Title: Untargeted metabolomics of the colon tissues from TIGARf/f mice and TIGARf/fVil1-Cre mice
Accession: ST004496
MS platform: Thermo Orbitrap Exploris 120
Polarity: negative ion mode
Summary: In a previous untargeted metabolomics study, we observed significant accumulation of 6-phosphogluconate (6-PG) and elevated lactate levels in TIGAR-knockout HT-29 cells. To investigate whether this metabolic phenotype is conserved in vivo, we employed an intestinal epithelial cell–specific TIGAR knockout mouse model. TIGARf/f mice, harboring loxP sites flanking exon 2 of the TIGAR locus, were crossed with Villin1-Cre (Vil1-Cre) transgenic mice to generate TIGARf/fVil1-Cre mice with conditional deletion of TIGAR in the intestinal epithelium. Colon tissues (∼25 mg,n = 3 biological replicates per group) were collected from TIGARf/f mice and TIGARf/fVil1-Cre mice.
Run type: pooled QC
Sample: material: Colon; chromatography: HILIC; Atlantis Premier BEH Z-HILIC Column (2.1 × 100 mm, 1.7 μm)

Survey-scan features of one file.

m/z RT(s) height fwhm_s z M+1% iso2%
225.994 256 5.0e5 10 - - -
378.104 256 4.4e5 2 - - -
1026.011 256 4.2e5 2 - - -
181.029 257 4.1e6 2 - - -
242.096 257 5.2e5 4 - - -
836.976 257 4.6e5 5 - - -
918.979 257 4.4e5 5 - - -
118.051 258 3.2e6 3 - - -
403.000 258 2.2e6 10 - - -
143.991 258 1.3e6 6 - - -
246.042 258 5.4e5 6 - - -
672.970 258 4.9e5 5 - - -
423.111 258 4.5e5 5 - - -
341.108 258 1.3e6 4 1 23 -
320.997 258 9.3e5 9 - - -
283.029 258 4.9e5 8 - - -
1000.982 258 4.8e5 4 - - -
746.986 258 4.7e5 4 - - -
179.056 258 1.4e6 2 - - -
365.135 258 9.9e5 4 1 20 -
754.973 258 5.0e5 6 - - -
168.989 259 1.0e6 7 - - -
664.983 259 4.2e5 5 1 22 -
201.026 259 8.9e5 8 - - -
130.087 260 5.0e5 5 - - -
112.052 260 3.9e6 9 - - -
89.024 260 3.6e6 5 - - -
74.025 260 4.3e6 1 - - -
648.046 260 4.4e5 2 1 16 -
402.037 261 1.0e6 2 1 18 -
484.040 261 6.0e5 2 1 15 -
566.043 261 5.2e5 2 1 18 -
189.088 261 4.3e5 3 - - -
320.034 261 1.2e6 2 1 11 -
164.039 261 7.2e5 3 - - -
101.024 261 5.8e5 2 - - -
285.107 261 5.0e5 2 - - -
118.051 261 3.6e6 2 - - -
156.028 261 3.4e6 2 1 4 -
203.104 261 1.3e6 4 - - -
119.017 261 8.3e5 3 - - -
203.029 261 7.0e5 3 - - -
238.031 261 5.2e5 3 - - -
200.039 261 4.8e5 4 1 13 -
175.072 261 4.5e5 3 - - -
179.056 261 3.7e6 2 - - -
124.007 261 2.5e6 8 - - -
147.030 261 1.4e6 1 - - -
162.077 261 1.0e6 5 - - -
215.065 261 8.0e5 2 - - -
221.031 261 6.0e5 2 - - -
159.002 261 4.9e5 3 - - -
259.091 261 4.3e5 2 - - -
177.029 262 1.5e6 1 - - -
171.039 262 1.2e6 3 - - -
83.025 262 8.6e5 3 - - -
361.012 262 6.4e5 2 - - -
230.039 262 1.5e6 1 - - -
175.019 262 1.4e6 2 - - -
142.999 262 8.5e5 1 - - -
173.009 262 8.3e5 1 - - -
129.019 262 3.1e6 2 - - -
156.028 262 2.4e6 7 1 6 -
147.030 262 2.0e6 2 - - -
102.020 262 1.8e6 3 - - -
85.004 262 5.7e5 5 - - -
190.036 263 2.2e6 4 - - -
113.024 263 1.6e6 2 - - -
89.024 263 4.3e6 5 - - -
118.051 263 2.2e6 6 - - -
99.009 263 1.4e6 2 - - -
186.041 263 4.8e5 3 - - -
174.017 263 7.8e5 8 - - -
219.032 263 6.3e5 7 - - -
112.988 263 5.9e5 7 - - -
175.020 264 1.7e6 5 - - -
242.076 264 3.8e6 5 - - -
227.065 264 3.4e6 2 - - -
173.009 264 2.8e6 2 - - -
101.024 264 2.6e6 3 - - -
103.004 264 1.2e6 2 - - -
174.041 264 6.4e5 7 - - -
336.105 264 4.1e5 5 - - -
128.035 264 4.0e6 1 - - -
109.041 264 2.1e6 2 - - -
286.102 264 1.9e6 3 1 7 -
149.046 264 7.3e5 3 - - -
145.058 264 6.0e5 2 - - -
145.065 264 5.5e5 4 - - -
487.178 264 5.1e5 6 - - -
165.040 265 4.8e6 2 - - -
239.077 265 2.2e6 4 1 13 -
83.025 265 9.5e5 5 - - -
167.044 265 8.4e5 3 - - -
385.146 265 6.8e5 3 1 26 -
314.110 265 4.7e5 4 - - -
363.102 265 5.1e5 4 - - -
145.066 265 4.7e5 2 - - -
89.024 265 4.1e6 2 - - -
109.041 265 2.2e6 1 - - -
376.118 265 7.7e5 3 1 13 -
134.047 265 4.1e5 11 - - -
128.035 266 4.1e6 5 - - -
257.078 266 8.3e5 4 - - -
145.058 266 5.4e5 6 - - -
481.164 266 5.0e5 3 - - -
228.064 266 4.9e5 2 - - -
395.115 266 4.2e5 7 - - -
112.052 266 3.5e6 3 - - -
319.078 266 7.6e5 8 1 23 -
145.058 266 7.5e5 7 - - -
161.045 266 6.1e5 7 - - -
180.059 266 4.9e5 5 - - -
177.040 266 1.1e6 4 - - -
127.004 266 9.6e5 5 - - -
142.999 266 5.0e6 3 1 9 -
187.098 266 8.8e5 3 - - -
130.087 267 4.4e5 8 - - -
173.009 267 4.4e6 4 1 8 -
146.065 267 4.4e6 3 - - -
135.030 267 2.6e6 2 - - -
109.041 267 2.5e6 2 - - -
75.009 267 2.0e6 7 - - -
83.014 267 1.1e6 8 - - -
127.004 267 1.1e6 1 - - -
145.014 267 8.7e5 5 - - -
234.992 267 7.8e5 5 - - -
89.024 267 4.0e6 2 - - -
113.024 267 3.3e6 2 - - -
168.078 267 2.0e6 4 1 8 -
201.021 267 4.5e5 8 - - -
129.019 268 3.7e6 1 - - -
191.020 268 4.0e6 3 - - -
146.065 268 3.6e6 2 - - -
113.024 268 3.5e6 1 1 10 -
331.128 268 2.8e6 3 1 19 -
203.082 268 4.9e5 5 - - -
85.029 268 2.8e6 6 1 8 -
99.009 268 2.3e6 7 - - -
103.004 268 2.1e6 8 - - -
112.052 269 3.5e6 3 - - -
203.087 269 2.2e6 6 - - -
72.993 269 1.6e6 4 - - -
127.004 269 1.5e6 3 - - -
201.071 269 1.4e6 5 - - -
131.035 269 5.7e5 4 - - -
88.040 269 4.9e6 2 - - -
113.024 269 3.5e6 2 1 10 -
163.025 269 9.2e5 8 - - -
359.042 269 8.0e5 2 - - -
202.079 269 3.9e6 7 - - -
432.127 269 1.1e6 2 - - -
373.038 269 8.8e5 2 - - -
177.031 269 8.4e5 2 - - -
211.001 269 6.4e5 4 - - -
109.041 270 2.6e6 2 - - -
305.045 270 4.9e5 3 - - -
343.075 270 1.8e6 8 - - -
88.040 270 4.9e6 1 - - -
131.046 270 2.1e6 1 - - -
89.024 271 4.3e6 1 - - -
109.041 271 4.0e6 1 1 6 -
659.268 271 1.3e6 3 1 23 -
146.059 271 1.0e6 3 - - -
247.130 271 6.1e5 2 - - -
242.071 271 5.6e5 3 - - -
827.319 271 5.3e5 2 - - -
329.087 271 1.5e6 3 - - -
101.072 271 9.0e5 4 - - -
620.310 271 5.2e5 4 2 57 -
125.036 271 4.7e5 4 - - -
71.014 271 3.9e6 1 - - -
109.041 271 3.5e6 2 - - -
168.043 271 8.1e5 3 - - -
84.045 271 5.6e5 8 - - -
741.271 271 4.4e5 4 - - -
118.051 271 9.3e5 2 - - -
88.040 272 4.8e6 2 - - -
112.052 272 3.0e6 1 - - -
73.030 272 3.0e6 3 - - -
113.036 272 2.4e6 1 - - -
333.092 272 8.2e5 3 1 16 -
128.035 272 4.6e6 2 - - -
299.097 272 4.3e6 2 1 11 -
230.039 272 2.2e6 3 - - -
471.183 272 1.6e6 3 1 15 -
286.102 272 4.6e5 2 - - -
75.009 273 1.8e6 1 - - -
114.020 273 1.4e6 3 - - -
99.009 273 1.5e6 2 - - -
118.051 273 1.3e6 1 - - -
307.067 273 5.3e5 3 - - -
242.071 273 7.4e5 2 - - -
89.024 273 4.7e6 2 - - -
111.009 273 9.0e5 5 - - -
75.009 274 1.9e6 6 - - -
118.051 274 1.3e6 4 - - -
292.065 274 6.1e5 3 - - -
112.052 274 3.1e6 4 - - -
113.036 274 3.0e6 3 - - -
